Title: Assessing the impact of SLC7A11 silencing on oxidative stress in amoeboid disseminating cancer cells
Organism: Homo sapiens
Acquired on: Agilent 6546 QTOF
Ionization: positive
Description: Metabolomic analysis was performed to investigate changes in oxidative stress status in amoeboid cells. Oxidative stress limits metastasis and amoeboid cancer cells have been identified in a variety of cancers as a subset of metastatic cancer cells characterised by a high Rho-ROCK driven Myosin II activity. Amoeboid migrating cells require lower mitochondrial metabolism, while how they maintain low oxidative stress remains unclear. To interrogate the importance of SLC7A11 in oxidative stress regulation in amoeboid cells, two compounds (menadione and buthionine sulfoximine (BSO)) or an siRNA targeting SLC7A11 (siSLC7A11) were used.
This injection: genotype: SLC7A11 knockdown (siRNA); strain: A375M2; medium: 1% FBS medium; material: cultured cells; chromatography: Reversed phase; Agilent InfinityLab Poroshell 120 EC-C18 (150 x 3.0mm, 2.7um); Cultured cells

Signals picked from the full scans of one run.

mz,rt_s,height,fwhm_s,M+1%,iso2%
1063.808,719,6.5e3,10,-,-
1052.682,719,6.2e3,6,196,-
1120.202,720,8.9e3,9,101,-
1200.121,721,7.2e3,6,-,-
279.117,722,9.3e3,10,-,-
195.111,722,6.7e3,4,-,-
588.819,722,5.6e3,12,-,-
335.095,724,1.6e4,5,-,-
103.053,724,1.3e4,5,-,-
130.063,724,1.0e4,4,-,-
374.902,724,7.2e3,14,-,-
879.865,724,5.2e3,5,-,-
372.149,725,2.4e4,4,-,-
104.048,725,1.1e4,4,-,-
331.205,731,2.0e4,13,-,-
936.608,733,6.3e3,8,-,-
937.764,734,6.0e3,7,-,-
328.328,735,2.5e4,5,-,-
934.762,735,7.7e3,6,-,-
1041.692,735,6.5e3,8,-,-
1012.490,735,5.4e3,6,-,-
934.678,736,6.4e3,11,-,-
936.446,737,8.1e3,10,-,-
1016.080,737,6.7e3,8,-,-
1012.656,737,6.3e3,12,-,-
934.847,737,5.9e3,9,-,-
1012.320,738,8.7e3,10,-,-
972.121,738,7.5e3,9,-,-
1082.898,739,1.2e4,9,-,-
992.571,739,1.2e4,5,121,-
934.611,739,7.0e3,10,-,-
996.578,739,5.9e3,9,-,-
140.948,739,5.9e3,11,-,-
916.454,740,1.6e4,8,-,-
916.527,740,1.5e4,7,-,-
916.382,740,1.3e4,5,-,-
994.654,740,1.3e4,6,-,-
992.986,740,1.2e4,8,-,-
916.605,740,1.1e4,7,-,-
916.219,740,1.1e4,4,-,-
916.680,740,8.8e3,6,-,-
993.068,740,8.7e3,7,-,-
918.144,740,8.6e3,6,-,-
992.486,740,8.3e3,4,216,-
1007.385,740,7.6e3,6,-,-
850.989,740,7.3e3,6,-,-
1191.084,740,7.1e3,5,-,-
1191.181,740,6.8e3,5,-,-
994.411,740,6.6e3,7,-,-
992.736,741,1.6e4,8,-,-
994.571,741,9.4e3,5,-,-
851.134,741,9.3e3,6,-,-
1082.810,741,9.1e3,11,-,-
851.063,741,9.0e3,4,-,-
916.288,741,8.7e3,5,-,-
851.281,741,8.4e3,4,-,-
1083.071,741,8.3e3,7,-,-
1083.166,741,7.8e3,5,-,-
1012.478,741,7.4e3,6,-,-
1190.788,741,6.3e3,7,144,-
377.214,742,2.1e4,5,-,-
992.664,742,9.5e3,5,-,-
921.998,742,8.6e3,52,-,-
916.766,742,7.7e3,5,-,-
852.570,742,7.4e3,5,-,-
918.063,742,6.3e3,5,-,-
906.827,742,6.1e3,10,-,-
1003.154,743,1.1e4,6,-,-
1082.994,743,8.1e3,9,-,-
918.295,743,8.0e3,5,-,-
916.304,743,7.9e3,7,-,-
1003.329,743,6.7e3,6,-,-
934.993,743,6.2e3,9,-,-
460.285,745,2.2e4,5,-,-
229.138,746,1.9e4,6,-,-
1140.917,746,1.6e4,10,-,-
1026.328,746,1.5e4,10,88,-
1157.799,746,1.5e4,12,-,-
945.842,746,1.1e4,4,-,-
931.939,746,1.1e4,14,-,-
1039.825,746,9.8e3,13,-,-
1160.018,746,9.7e3,10,126,-
933.208,746,9.3e3,14,-,-
1044.133,746,9.1e3,11,-,-
1162.132,746,8.3e3,14,75,-
1327.145,746,8.3e3,4,-,-
1174.907,746,8.0e3,20,-,-
1162.236,746,7.9e3,11,145,-
1040.437,746,7.8e3,19,-,-
935.296,746,7.6e3,12,-,-
931.665,747,2.1e4,12,-,-
1277.410,747,2.0e4,11,109,-
1135.588,747,1.9e4,14,105,-
931.756,747,1.9e4,13,-,-
931.484,747,1.9e4,12,-,-
1460.620,747,1.9e4,15,-,-
1040.027,747,1.8e4,12,-,-
1039.929,747,1.7e4,12,74,-
930.032,747,1.6e4,13,-,-
1042.227,747,1.5e4,14,-,-
933.485,747,1.4e4,8,-,-
852.279,747,1.4e4,15,-,-
945.753,747,1.4e4,10,-,-
1304.530,747,1.3e4,13,100,-
1158.138,747,1.3e4,16,-,-
1302.648,747,1.3e4,10,-,-
1485.174,747,1.3e4,11,-,-
1321.897,747,1.3e4,14,-,-
1159.581,747,1.3e4,12,109,-
1026.523,747,1.2e4,12,98,-
1282.525,747,1.2e4,13,84,-
1024.330,747,1.2e4,12,-,-
1459.876,747,1.2e4,8,85,-
1485.311,747,1.2e4,13,-,-
945.483,747,1.1e4,13,-,-
1304.775,747,1.1e4,14,-,-
1485.749,747,1.1e4,15,-,-
945.575,747,1.1e4,11,-,-
945.662,747,1.1e4,15,-,-
1282.405,747,1.1e4,13,115,-
1138.028,747,1.1e4,13,269,-
1322.022,747,1.0e4,12,-,-
1136.297,747,1.0e4,5,-,-
1321.782,747,1.0e4,18,-,-
852.289,747,1.0e4,15,-,-
947.662,747,1.0e4,16,-,-
929.955,747,1.0e4,21,-,-
1043.921,747,9.8e3,10,91,-
1488.458,747,9.5e3,7,-,-
1277.286,747,9.5e3,13,-,-
852.528,747,9.4e3,8,-,-
1322.151,747,9.2e3,14,-,-
933.757,747,9.1e3,10,-,-
949.020,747,9.0e3,7,-,-
1162.254,747,8.8e3,19,130,-
933.569,747,8.8e3,11,-,-
1042.729,747,8.8e3,13,-,-
947.753,747,8.7e3,16,-,-
1162.802,747,8.6e3,11,-,-
1162.355,747,8.6e3,18,-,-
1305.278,747,8.6e3,9,-,-
1028.423,747,8.4e3,6,-,-
1459.748,747,8.4e3,12,-,-
852.029,747,8.3e3,11,128,-
1177.582,747,8.3e3,12,-,-
1136.083,747,8.2e3,14,-,-
1157.687,747,8.0e3,12,225,-
1139.911,747,7.8e3,9,136,-
1029.331,747,7.5e3,5,-,-
1179.355,747,7.2e3,11,-,-
947.384,747,7.0e3,5,-,-
1326.524,747,7.0e3,10,-,-
929.941,748,2.5e4,9,-,-
1024.531,748,2.5e4,12,69,-
1022.131,748,2.3e4,10,36,-
322.176,748,2.2e4,4,-,-
931.575,748,2.2e4,12,-,-
1155.363,748,2.0e4,11,109,-
1460.040,748,2.0e4,10,37,-
931.847,748,1.9e4,10,-,-
176.141,748,1.9e4,5,-,-
1024.431,748,1.9e4,12,131,-
1157.913,748,1.9e4,10,-,-
1460.763,748,1.7e4,11,-,-
852.197,748,1.7e4,7,56,-
1140.140,748,1.7e4,10,78,-
1155.251,748,1.6e4,12,160,-
1042.428,748,1.6e4,8,-,-
1485.463,748,1.6e4,10,-,-
1023.032,748,1.6e4,13,-,-
1042.327,748,1.5e4,10,-,-
1158.248,748,1.5e4,14,-,-
1157.813,748,1.5e4,8,-,-
1459.897,748,1.4e4,11,69,-
1141.027,748,1.4e4,13,-,-
1485.322,748,1.4e4,11,-,-
1485.611,748,1.4e4,12,-,-
1140.471,748,1.3e4,12,119,-
1299.530,748,1.3e4,16,158,-
1159.694,748,1.3e4,13,61,-
1304.650,748,1.3e4,9,-,-
947.570,748,1.3e4,7,-,-
1026.229,748,1.2e4,12,122,-
1281.038,748,1.2e4,10,-,-
1159.794,748,1.2e4,13,62,-
1027.020,748,1.2e4,8,-,-
854.029,748,1.2e4,7,-,-
1160.242,748,1.2e4,16,-,-
1026.627,748,1.2e4,12,-,-
1282.651,748,1.2e4,16,109,-
852.112,748,1.2e4,11,116,-
1026.537,748,1.1e4,4,109,-
1304.399,748,1.1e4,11,96,-
1300.409,748,1.1e4,8,-,-
1143.472,748,1.1e4,13,-,-
1159.807,748,1.1e4,13,111,-
1283.405,748,1.1e4,11,-,-
1044.026,748,1.1e4,13,80,-
1283.278,748,1.0e4,18,-,-
1157.700,748,1.0e4,11,174,-
1026.427,748,1.0e4,15,141,-
931.396,748,1.0e4,18,-,-
1042.123,748,1.0e4,9,98,-
1321.766,748,9.9e3,10,-,-
1138.040,748,9.9e3,14,287,-
932.030,748,9.8e3,17,94,-
1043.817,748,9.7e3,9,-,-
1179.577,748,9.6e3,11,-,-
1043.724,748,9.3e3,17,118,-
933.660,748,9.2e3,14,-,-
1280.283,748,9.1e3,12,179,-
1043.932,748,9.1e3,11,98,-
1046.223,748,9.0e3,15,-,-
1463.319,748,8.9e3,6,-,-
933.473,748,8.8e3,13,-,-
853.944,748,8.4e3,16,-,-
1046.625,748,8.4e3,12,-,-
1029.024,748,8.3e3,14,-,-
933.118,748,8.3e3,5,-,-
1162.468,748,8.2e3,12,-,-
1463.331,748,8.1e3,12,-,-
933.388,748,8.0e3,14,-,-
1136.186,748,8.0e3,21,-,-
1175.028,748,7.8e3,16,-,-
1307.266,748,7.8e3,9,-,-
949.114,748,7.7e3,10,-,-
854.198,748,7.6e3,7,-,-
1491.025,748,7.5e3,8,-,-
1463.755,748,7.4e3,9,-,-
1142.915,748,7.3e3,4,137,-
933.849,748,7.0e3,7,-,-
1180.246,748,6.7e3,14,-,-
935.478,748,6.3e3,8,-,-
1138.252,749,2.4e4,11,109,-
1299.657,749,2.1e4,11,106,-
1460.471,749,2.1e4,14,-,-
1138.142,749,1.9e4,10,140,-
1040.227,749,1.9e4,12,-,-
1300.283,749,1.6e4,12,-,-
350.166,749,1.5e4,4,-,-
1280.410,749,1.4e4,15,87,-
1304.516,749,1.4e4,7,97,-
931.386,749,1.3e4,6,-,-
1025.129,749,1.3e4,12,77,-
929.303,749,1.3e4,12,-,-
1023.131,749,1.2e4,12,-,-
1302.528,749,1.2e4,13,-,-
1282.781,749,1.1e4,16,91,-
1140.484,749,1.1e4,16,143,-
933.298,749,1.1e4,10,-,-
1160.031,749,1.1e4,13,113,-
945.850,749,1.1e4,9,-,-
305.109,749,9.6e3,4,-,-
1485.031,749,9.5e3,13,-,-
1299.404,749,9.4e3,14,89,-
1490.882,749,8.9e3,6,-,-
1485.340,749,8.9e3,13,-,-
854.111,749,8.7e3,5,-,-
1044.636,749,8.5e3,9,-,-
1040.526,749,8.5e3,18,-,-
1180.136,749,8.2e3,10,-,-
1143.023,749,8.2e3,11,132,-
1046.021,749,8.1e3,9,-,-
1155.137,749,7.9e3,12,293,-
1324.649,749,7.8e3,4,-,-
1175.137,749,7.5e3,12,-,-
945.387,749,7.5e3,8,-,-
946.030,749,7.3e3,10,-,-
1164.682,749,7.2e3,7,-,-
1142.803,749,7.2e3,11,-,-
1043.625,749,6.9e3,17,136,-
1510.460,749,6.8e3,9,-,-
1302.414,749,6.8e3,20,173,-
1321.524,749,6.6e3,16,145,-
1180.022,749,6.3e3,17,-,-
226.250,750,2.5e4,5,-,-
1460.608,750,1.7e4,11,-,-
1280.659,750,1.7e4,14,-,-
1040.328,750,1.3e4,14,-,-
1140.028,750,1.2e4,13,133,-
1302.775,750,1.2e4,11,-,-
930.119,750,1.1e4,7,-,-
1135.479,750,1.1e4,11,69,-
1282.667,750,1.1e4,12,121,-
930.129,750,1.0e4,10,-,-
1302.400,750,1.0e4,14,-,-
1485.890,750,9.8e3,11,-,-
1156.020,750,9.7e3,6,-,-
1042.021,750,9.5e3,13,126,-
1043.830,750,9.4e3,15,-,-
949.297,750,9.0e3,12,-,-
1141.249,750,8.9e3,21,-,-
1025.228,750,8.8e3,13,84,-
949.204,750,8.7e3,18,-,-
1321.660,750,8.4e3,8,-,-
930.212,750,8.2e3,11,-,-
951.201,750,8.0e3,5,-,-
1304.280,750,8.0e3,13,99,-
1321.644,750,7.4e3,16,-,-
1283.171,750,7.1e3,19,119,-
1029.124,750,7.0e3,10,-,-
1040.728,750,6.7e3,7,-,-
1158.032,751,1.6e4,11,-,-
1280.535,751,1.5e4,11,-,-
1138.919,751,1.3e4,14,-,-
945.760,751,1.2e4,10,-,-
1280.426,751,1.2e4,11,-,-
1321.909,751,9.3e3,14,-,-
1158.148,751,9.0e3,11,-,-
1044.623,751,8.4e3,19,-,-
1303.031,751,8.2e3,9,-,-
945.931,751,8.1e3,8,-,-
1022.028,751,7.8e3,8,-,-
1158.474,751,7.7e3,9,-,-
1300.286,752,1.5e4,7,-,-
1278.551,752,1.2e4,14,-,-
1485.766,752,1.0e4,17,-,-
1155.830,752,9.6e3,18,-,-
1277.952,752,8.6e3,8,-,-
1175.246,752,7.7e3,16,-,-
1138.264,753,1.3e4,8,-,-
1282.535,753,1.1e4,21,-,-
1280.796,753,1.0e4,10,-,-
1026.638,753,9.2e3,20,-,-
1026.438,753,9.0e3,10,-,-
1046.124,753,8.6e3,9,-,-
1048.321,753,7.3e3,11,-,-
1042.436,753,6.3e3,13,-,-
1057.626,753,5.5e3,6,-,-
1300.174,754,1.1e4,12,-,-
1025.135,754,8.1e3,15,-,-
566.839,754,6.0e3,116,-,-
1155.376,755,1.3e4,11,-,-
1136.492,755,1.1e4,14,-,-
1304.657,755,9.5e3,25,-,-
1143.258,755,6.4e3,6,-,-
940.947,755,5.6e3,17,-,-
947.580,755,5.3e3,7,-,-
1478.045,755,5.3e3,8,-,-
1023.036,756,8.8e3,8,-,-
1293.536,756,7.1e3,24,-,-
1039.836,756,6.7e3,9,-,-
1315.413,756,5.8e3,14,-,-
1149.924,757,7.6e3,29,-,-
1040.244,757,7.6e3,8,-,-
1024.540,757,7.4e3,32,-,-
1293.413,757,7.4e3,20,-,-
1149.807,757,6.8e3,6,-,-
1315.539,757,6.2e3,8,-,-
1152.486,757,6.1e3,17,-,-
1143.242,757,5.9e3,8,-,-
1150.170,757,5.0e3,9,-,-
196.915,758,9.9e3,12,-,-
1136.602,758,9.1e3,11,-,-
1293.279,758,5.9e3,7,-,-
1149.934,759,1.2e4,8,-,-
1300.049,759,9.1e3,12,-,-
1460.451,759,8.9e3,9,-,-
1293.549,759,7.0e3,19,-,-
1035.041,759,6.9e3,24,-,-
1034.936,759,6.8e3,14,-,-
1485.593,759,6.8e3,14,-,-
273.163,760,7.2e3,5,-,-
1027.022,760,5.1e3,5,-,-
1149.711,761,8.2e3,23,106,-
1136.504,761,7.9e3,9,-,-
1293.783,761,7.2e3,15,-,-
1136.705,761,7.0e3,11,-,-
1140.367,761,7.0e3,14,-,-
1136.278,762,1.1e4,12,-,-
1293.673,762,7.3e3,20,-,-
456.821,762,7.2e3,12,-,-
1150.154,762,7.2e3,18,-,-
1293.427,762,6.8e3,8,-,-
1042.125,762,5.8e3,9,-,-
1022.137,763,8.2e3,21,-,-
1135.839,763,6.9e3,5,-,-
1150.046,763,6.1e3,34,-,-
1277.806,764,9.9e3,10,97,-
1277.418,764,7.0e3,18,-,-
1150.260,764,5.7e3,25,-,-
246.932,764,4.8e3,73,-,-
325.112,765,1.2e4,10,-,-
1149.827,765,1.0e4,4,-,-
1076.790,765,8.6e3,4,-,-
1186.668,765,8.4e3,5,-,-
1149.818,765,8.3e3,20,-,-
1184.369,765,7.6e3,5,-,-
1186.562,765,7.5e3,9,-,-
1082.601,765,7.4e3,7,-,-
1190.663,765,7.1e3,4,-,-
931.583,765,6.1e3,9,-,-
1192.845,765,6.0e3,6,-,-
1293.295,765,6.0e3,14,118,-
1149.938,765,5.9e3,24,-,-
1141.148,765,5.5e3,19,-,-
1084.691,765,5.5e3,5,-,-
1460.051,765,5.4e3,10,-,-
1080.962,766,8.5e3,7,-,-
1188.764,766,7.8e3,5,-,-
